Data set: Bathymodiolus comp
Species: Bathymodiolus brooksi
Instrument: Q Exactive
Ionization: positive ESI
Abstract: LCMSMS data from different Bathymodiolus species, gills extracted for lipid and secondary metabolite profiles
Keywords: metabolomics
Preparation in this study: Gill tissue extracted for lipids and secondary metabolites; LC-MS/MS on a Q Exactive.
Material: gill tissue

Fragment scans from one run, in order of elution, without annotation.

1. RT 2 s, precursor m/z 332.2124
m/z           Intensität
===========================
98.9846       0.44
100.9888      0.02
176.9894      0.05
259.8777      0.02
260.8745      0.12
269.2671      0.02
270.2703      0.10
286.8542      0.03
303.8678      0.05
304.8647      0.13
332.2124      1.00

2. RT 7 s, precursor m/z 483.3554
m/z           Intensität
===========================
57.0346       0.07
59.0503       1.00
66.9185       0.05
101.0606      0.22
117.0918      0.22

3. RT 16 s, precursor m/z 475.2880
m/z           Intensität
===========================
80.9933       0.01
89.0604       0.02
159.0280      0.01
251.9513      0.02
429.2825      0.04
475.2858      1.00

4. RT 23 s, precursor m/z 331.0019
m/z           Intensität
===========================
98.9846       1.00
174.9923      0.05
176.9892      0.08
258.8771      0.10
268.2633      0.06
269.2668      0.48
270.2706      0.04
302.8668      0.12

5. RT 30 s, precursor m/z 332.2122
m/z           Intensität
===========================
67.0039       0.04
98.9846       0.52
100.9887      0.03
176.9890      0.05
260.8742      0.10
269.2678      0.03
270.2700      0.12
286.8543      0.03
303.8667      0.03
304.8646      0.12
332.2125      1.00

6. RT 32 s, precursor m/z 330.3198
m/z           Intensität
===========================
98.9846       1.00
174.9922      0.05
176.9892      0.08
258.8774      0.07
268.2635      0.87
269.2668      0.58
302.8667      0.11

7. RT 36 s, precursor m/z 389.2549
m/z           Intensität
===========================
59.0612       0.01
80.9485       0.02
96.9223       0.04
98.9193       0.01
112.8962      0.01
120.0034      0.01
135.9772      0.02
140.0683      0.12
153.9909      0.02
156.0423      0.04
169.9860      0.02
184.0112      0.08
185.9608      0.02
199.9851      0.06
215.9590      0.01
226.0688      0.04
244.0794      0.02
257.1471      0.01
331.0087      0.01
389.2511      1.00

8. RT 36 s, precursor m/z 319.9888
m/z           Intensität
===========================
96.9223       0.04
112.8959      0.05
114.8934      0.04
120.0035      0.14
134.0189      0.06
135.9771      0.27
140.0682      0.23
156.0421      0.17
180.8943      0.04
184.0111      1.00
199.9849      0.06
201.9355      0.08
260.0270      0.05

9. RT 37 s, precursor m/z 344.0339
m/z           Intensität
===========================
80.9484       0.08
82.9455       0.06
90.9771       0.05
96.9222       0.10
112.8961      0.06
140.0682      1.00
153.9909      0.05
156.0421      0.10
169.9649      0.05
169.9859      0.18
184.0110      0.14

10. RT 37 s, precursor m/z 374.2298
m/z           Intensität
===========================
80.9484       0.12
82.9455       0.07
96.9222       0.10
112.8960      0.37
120.0034      0.19
140.0681      1.00
141.0716      0.07
156.0421      0.38
169.9648      0.06
169.9859      0.14
184.0110      0.23
185.9610      0.12
199.9849      0.42
257.1471      0.23

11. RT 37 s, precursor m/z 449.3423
m/z           Intensität
===========================
59.0612       0.47
80.9484       0.09
96.9223       0.15
98.9194       0.07
112.8961      0.20
120.0035      0.15
135.9772      0.05
140.0682      1.00
156.0422      0.60
158.0402      0.05
184.0110      0.10
185.9604      0.07
199.9849      0.14
215.9590      0.05
257.1472      0.10
390.1370      0.06

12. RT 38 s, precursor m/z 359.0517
m/z           Intensität
===========================
96.9222       0.41
112.8960      0.07
140.0682      1.00
156.0422      0.14
169.9858      0.09
184.0111      0.22
185.9605      0.11

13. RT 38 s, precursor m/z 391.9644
m/z           Intensität
===========================
80.9484       0.11
112.8960      0.08
120.0034      0.09
140.0682      1.00
149.0233      0.22
156.0421      0.20
184.0110      0.05
199.9849      0.08
215.9589      0.04

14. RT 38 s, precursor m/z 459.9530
m/z           Intensität
===========================
80.9484       0.06
96.9222       0.08
112.8961      0.14
114.8934      0.05
120.0034      0.07
140.0682      1.00
156.0422      0.33
169.9857      0.06
180.8945      0.04
184.0109      0.05
257.1470      0.05

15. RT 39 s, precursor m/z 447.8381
m/z           Intensität
===========================
80.9484       0.11
96.9222       0.16
98.9194       0.07
112.8961      0.15
120.0034      0.05
135.9772      0.16
140.0681      0.94
141.0716      0.04
153.9908      0.06
156.0421      1.00
157.0457      0.05
158.0401      0.04
184.0110      0.14
185.9603      0.08
199.9850      0.14
257.1470      0.16
331.2087      0.05
390.1370      0.24

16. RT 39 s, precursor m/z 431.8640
m/z           Intensität
===========================
80.9484       0.05
96.9222       0.04
112.8960      0.11
120.0034      0.10
140.0682      1.00
141.0718      0.05
156.0422      0.18
169.9857      0.04
184.0110      0.09
199.9850      0.13
257.1471      0.14

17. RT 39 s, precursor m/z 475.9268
m/z           Intensität
===========================
96.9222       0.14
98.9195       0.06
112.8960      0.14
114.8933      0.04
135.9772      0.06
140.0682      1.00
141.0718      0.04
156.0421      0.83
169.9859      0.05
184.0111      0.28
185.9602      0.12
257.1470      0.05

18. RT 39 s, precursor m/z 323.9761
m/z           Intensität
===========================
80.9484       0.13
82.9454       0.04
120.0034      0.07
140.0682      1.00
169.9857      0.04
184.0111      0.11

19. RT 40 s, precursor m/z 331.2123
m/z           Intensität
===========================
80.9484       0.16
96.9222       0.29
98.9194       0.10
98.9845       0.07
112.8959      0.06
135.9770      0.03
140.0681      0.68
153.9909      0.05
156.0421      0.66
157.0458      0.04
158.0398      0.04
169.9858      0.05
184.0110      0.24
199.9848      0.09
215.9585      0.03
257.1469      0.12
331.2088      1.00

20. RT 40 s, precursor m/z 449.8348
m/z           Intensität
===========================
59.0612       0.33
80.9484       0.07
96.9222       0.07
98.9195       0.05
112.8960      0.09
114.8935      0.05
120.0034      0.10
135.9772      0.04
140.0682      1.00
141.0717      0.05
156.0421      0.59
158.0401      0.05
184.0111      0.05
185.9604      0.04
199.9850      0.07
257.1472      0.12
390.1374      0.06

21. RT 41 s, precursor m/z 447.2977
m/z           Intensität
===========================
80.9485       0.09
96.9222       0.17
98.9194       0.05
112.8960      0.07
114.8934      0.04
120.0035      0.03
135.9772      0.10
140.0682      0.70
141.0717      0.03
153.9912      0.03
156.0422      0.62
158.0401      0.03
184.0111      0.08
199.9850      0.07
257.1472      0.11
268.2635      0.05
390.1371      0.15
447.2931      1.00

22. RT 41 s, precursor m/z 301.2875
m/z           Intensität
===========================
80.9485       0.12
96.9222       0.17
112.8960      0.07
120.0034      0.06
140.0682      1.00
169.9859      0.07
184.0111      0.24
185.9611      0.14
218.9836      0.16
232.0150      0.04
240.2322      0.70
241.2357      0.05
260.0098      0.10

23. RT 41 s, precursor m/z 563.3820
m/z           Intensität
===========================
80.9484       0.07
96.9223       0.20
98.9195       0.06
112.8961      0.19
114.8934      0.09
120.0034      0.06
135.9770      0.11
140.0682      1.00
141.0719      0.04
156.0421      0.81
158.0399      0.05
184.0112      0.06
185.9603      0.06
199.9850      0.08
257.1472      0.13
563.3787      0.98

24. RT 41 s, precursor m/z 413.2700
m/z           Intensität
===========================
80.9485       0.20
82.9455       0.12
90.9772       0.10
96.9223       0.13
98.9194       0.10
104.1074      0.07
112.8960      0.31
114.8933      0.09
120.0034      0.18
135.9773      0.04
140.0683      1.00
141.0717      0.08
156.0422      0.52
169.9859      0.07
180.8946      0.08
184.0109      0.06
199.9851      0.08
216.9230      0.04
295.1082      0.05
301.1406      0.10
413.2663      0.12

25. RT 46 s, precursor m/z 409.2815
m/z           Intensität
===========================
118.0865      1.00
140.0682      0.36
156.0422      0.14
175.1190      0.39
184.0110      0.07
219.0830      0.04
235.0572      0.05
271.0367      0.04
271.0639      0.46
292.1978      0.06

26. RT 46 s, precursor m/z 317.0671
m/z           Intensität
===========================
140.0682      0.32
156.0422      1.00
184.0111      0.06
185.9610      0.06
216.1230      0.06
219.0829      0.07
257.1473      0.05
259.0304      0.16

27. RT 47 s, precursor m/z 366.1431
m/z           Intensität
===========================
138.0526      0.09
140.0682      0.76
162.0290      0.10
227.1002      1.00
249.0814      0.04
251.0641      0.05
269.0746      0.05
277.0797      0.28
295.0902      0.17

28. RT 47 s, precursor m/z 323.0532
m/z           Intensität
===========================
118.0865      0.34
175.1190      0.08
184.0110      1.00
267.0801      0.10
291.0117      0.18
309.0222      0.04

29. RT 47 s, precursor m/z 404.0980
m/z           Intensität
===========================
140.0681      0.05
149.9928      0.09
156.0421      0.11
176.0085      0.09
199.9849      0.27
265.0561      1.00
266.0591      0.04
283.0543      0.06
315.0372      0.08

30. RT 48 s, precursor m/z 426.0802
m/z           Intensität
===========================
59.0621       0.18
101.0614      0.05
118.0866      0.07
140.0682      0.06
162.0291      0.24
199.9851      0.06
202.1075      0.04
287.0379      1.00
288.0407      0.05
301.0560      0.07

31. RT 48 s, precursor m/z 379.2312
m/z           Intensität
===========================
60.0564       0.05
116.0708      0.04
126.0527      0.07
138.0526      0.13
175.1190      1.00
241.1159      0.40
265.0797      0.05
271.0331      0.05
271.0646      0.06
277.0801      0.05
283.0907      0.04

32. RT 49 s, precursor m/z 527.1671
m/z           Intensität
===========================
160.0345      0.04
184.0110      0.13
249.0822      1.00
250.0853      0.04
273.0460      0.12
285.1197      0.06
299.0617      0.51
300.0635      0.05
371.0831      0.05
388.1094      0.44
389.1104      0.05
406.1076      0.05

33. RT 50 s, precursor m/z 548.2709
m/z           Intensität
===========================
116.0708      0.20
140.0470      0.42
205.1183      1.00
271.0282      0.05
271.0640      0.14
301.0557      0.04
320.0216      0.07
321.0198      0.13
342.9988      0.07
343.9989      0.16
344.9961      0.27
409.0708      0.05
410.0953      0.21

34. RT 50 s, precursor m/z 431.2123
m/z           Intensität
===========================
104.1073      0.05
116.0709      0.19
138.0526      0.06
205.1183      0.30
216.1231      0.06
227.1003      1.00
228.1038      0.05
245.0982      0.09
258.1101      0.09
271.1139      0.06
342.1510      0.08

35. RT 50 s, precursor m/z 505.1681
m/z           Intensität
===========================
162.0290      0.26
227.1001      0.72
251.0645      0.08
269.0745      0.08
277.0796      0.73
278.0816      0.08
295.0903      0.49
296.0923      0.05
301.0562      0.05
366.1273      1.00
367.1291      0.14

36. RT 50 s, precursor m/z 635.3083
m/z           Intensität
===========================
116.0709      0.11
162.0290      0.08
205.1183      0.43
227.1004      0.41
245.0983      0.05
271.1140      0.05
293.0090      0.04
316.1348      0.08
342.1507      0.35
343.1535      0.04
431.1986      1.00
432.2006      0.13

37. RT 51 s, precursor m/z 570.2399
m/z           Intensität
===========================
227.1002      0.69
269.0741      0.06
277.0797      0.49
278.0822      0.04
295.0902      0.37
366.1274      1.00
366.9793      0.05
367.1295      0.10
431.1986      0.04

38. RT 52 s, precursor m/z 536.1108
m/z           Intensität
===========================
70.0658       0.04
140.0471      0.18
205.1181      0.04
238.0164      0.10
256.0268      0.05
277.0645      0.04
292.0632      0.08
309.0360      0.12
309.0896      1.00
310.0927      0.05
317.9826      0.22
331.9984      0.32
333.0058      0.15
335.0685      0.04
353.0799      0.06
397.0710      0.06
398.0774      0.10

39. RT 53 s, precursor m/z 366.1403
m/z           Intensität
===========================
138.0525      0.09
140.0471      0.04
162.0291      0.09
227.1002      1.00
251.0642      0.07
269.0747      0.10
277.0797      0.50
278.0811      0.04
295.0904      0.33

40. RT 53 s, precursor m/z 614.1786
m/z           Intensität
===========================
116.0708      0.16
140.0471      1.00
141.0507      0.04
205.1183      0.53
206.1216      0.06
271.0278      0.16
295.0043      0.06
319.0226      0.05
320.0228      0.08
321.0196      0.41
409.0707      0.09
410.0668      0.44

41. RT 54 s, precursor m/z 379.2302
m/z           Intensität
===========================
60.0564       0.05
70.0656       0.05
116.0709      0.05
175.1190      1.00
241.1158      0.10
270.0305      0.08
271.0276      0.12

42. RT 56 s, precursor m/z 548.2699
m/z           Intensität
===========================
70.0657       0.05
116.0709      0.18
140.0470      0.51
205.1183      1.00
271.0279      0.07
312.9707      0.04
320.0219      0.08
321.0200      0.16
342.9995      0.08
343.9991      0.16
344.9963      0.30
409.0705      0.06
410.0674      0.11

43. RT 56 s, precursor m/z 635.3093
m/z           Intensität
===========================
116.0708      0.11
205.1183      0.37
227.1007      0.11
245.0985      0.05
271.1138      0.04
316.1356      0.09
342.1508      0.34
343.1531      0.04
431.1987      1.00
432.2000      0.13

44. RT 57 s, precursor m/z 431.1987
m/z           Intensität
===========================
70.0648       0.17
72.0804       0.06
84.0803       0.04
86.0960       0.10
98.9845       0.07
116.0709      0.63
129.1024      0.04
138.0525      0.06
205.1183      1.00
227.1005      1.00
228.1037      0.05
245.0982      0.31
258.1100      0.05
263.1084      0.09
271.1137      0.23
316.1351      0.12
342.1507      0.30
343.1544      0.04
431.2034      0.20

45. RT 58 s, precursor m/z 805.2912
m/z           Intensität
===========================
70.0659       0.18
116.0709      0.48
205.1184      1.00
206.1218      0.08
286.1818      0.21
309.0894      0.40
330.1702      0.14
353.0811      0.08
374.1604      0.26
397.0693      0.18
398.0799      0.15
418.1499      0.07
462.1400      0.16
480.0001      0.07

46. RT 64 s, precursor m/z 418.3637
m/z           Intensität
===========================
118.0865      0.62
148.0604      0.04
240.2321      1.00
241.2355      0.07
271.0275      0.18
301.2848      0.43

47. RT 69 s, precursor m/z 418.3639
m/z           Intensität
===========================
118.0865      0.59
148.0604      0.05
240.2321      1.00
241.2356      0.07
271.0274      0.21
301.2848      0.37
302.2876      0.04

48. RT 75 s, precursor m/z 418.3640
m/z           Intensität
===========================
118.0865      0.60
148.0603      0.05
240.2322      1.00
241.2353      0.08
271.0274      0.22
301.2848      0.42
302.2876      0.04

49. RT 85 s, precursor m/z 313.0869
m/z           Intensität
===========================
70.0657       0.05
120.0657      0.04
159.1128      0.06
193.0818      0.04
211.0920      0.50
221.0261      0.08
237.0718      0.06
239.0366      0.12
254.8819      0.05
255.0817      0.08
267.0317      1.00
268.0344      0.05
268.2632      0.05
298.8713      0.04
299.0585      0.10

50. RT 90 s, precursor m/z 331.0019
m/z           Intensität
===========================
98.9846       1.00
174.9922      0.05
176.9891      0.09
268.2634      0.11
269.2668      0.69
270.2703      0.07
271.0274      0.07
302.8669      0.05

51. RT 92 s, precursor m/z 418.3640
m/z           Intensität
===========================
71.0862       0.04
84.0813       0.05
118.0864      0.62
148.0604      0.06
240.2321      1.00
241.2360      0.07
271.0274      0.20
301.2847      0.43
302.2881      0.04

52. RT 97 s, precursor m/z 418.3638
m/z           Intensität
===========================
67.0091       0.07
70.0657       0.05
118.0864      0.55
129.1023      0.04
148.0606      0.05
149.0233      0.04
240.2321      1.00
241.2361      0.09
271.0267      0.18
301.2850      0.40
302.2894      0.05

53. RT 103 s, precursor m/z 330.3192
m/z           Intensität
===========================
98.9845       0.80
174.9920      0.04
176.9891      0.06
268.2633      1.00
269.2666      0.66

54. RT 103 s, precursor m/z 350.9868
m/z           Intensität
===========================
59.0499       0.11
84.0813       0.05
101.0601      1.00
139.0158      0.09
271.0280      0.05
272.9818      0.05
274.8721      0.06
274.9794      0.10
350.9875      0.11

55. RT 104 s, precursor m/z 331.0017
m/z           Intensität
===========================
98.9845       1.00
174.9923      0.05
176.9890      0.08
258.8769      0.05
268.2633      0.10
269.2666      0.76
270.2696      0.08
302.8669      0.07

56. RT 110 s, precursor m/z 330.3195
m/z           Intensität
===========================
98.9845       0.75
174.9921      0.04
176.9892      0.06
268.2633      1.00
269.2667      0.64
302.8670      0.05

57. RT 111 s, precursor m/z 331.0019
m/z           Intensität
===========================
98.9845       1.00
174.9921      0.05
176.9891      0.08
258.8769      0.05
268.2633      0.11
269.2666      0.79
270.2698      0.08
302.8665      0.06

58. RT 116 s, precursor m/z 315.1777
m/z           Intensität
===========================
70.0656       0.07
159.1127      0.06
190.0726      0.06
213.0006      0.04
213.0892      0.04
218.0672      0.09
223.0234      0.07
238.8680      0.03
241.0339      0.10
254.2113      0.55
254.2475      0.31
255.2150      0.04
256.8787      0.19
269.0285      0.76
270.0306      0.13
282.8579      0.05
300.8685      0.19
301.0560      0.04
315.1774      1.00

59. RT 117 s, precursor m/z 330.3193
m/z           Intensität
===========================
98.9846       0.89
174.9923      0.04
176.9890      0.06
268.2633      1.00
269.2666      0.77
302.8662      0.04

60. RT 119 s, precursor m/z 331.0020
m/z           Intensität
===========================
98.9846       1.00
174.9923      0.05
176.9891      0.07
258.8771      0.05
268.2633      0.11
269.2668      0.72
270.2697      0.08
302.8670      0.05

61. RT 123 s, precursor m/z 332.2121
m/z           Intensität
===========================
70.0657       0.02
84.0812       0.02
98.9846       0.37
176.9895      0.04
210.0561      0.04
210.1855      0.02
228.0674      0.03
260.8747      0.04
261.8555      0.04
264.8793      0.02
269.2669      0.05
270.2697      0.15
271.2736      0.02
303.8680      0.02
304.8644      0.06
332.2123      1.00

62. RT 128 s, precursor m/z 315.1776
m/z           Intensität
===========================
70.0657       0.03
84.0812       0.02
159.1124      0.04
190.0721      0.04
213.0008      0.03
213.0895      0.03
218.0674      0.07
223.0225      0.04
238.8684      0.04
241.0334      0.07
254.2112      0.44
254.2475      0.30
255.2145      0.05
256.8787      0.22
257.8799      0.03
269.0287      0.54
270.0308      0.08
282.8575      0.05
300.8686      0.19
301.0545      0.04
301.8690      0.03
315.1774      1.00

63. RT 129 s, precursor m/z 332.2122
m/z           Intensität
===========================
98.9846       0.34
100.9885      0.02
176.9888      0.03
210.0566      0.05
210.1850      0.02
228.0667      0.02
260.8747      0.04
261.8567      0.02
268.2639      0.02
269.2672      0.05
270.2698      0.15
303.8683      0.02
304.8646      0.05
332.2123      1.00
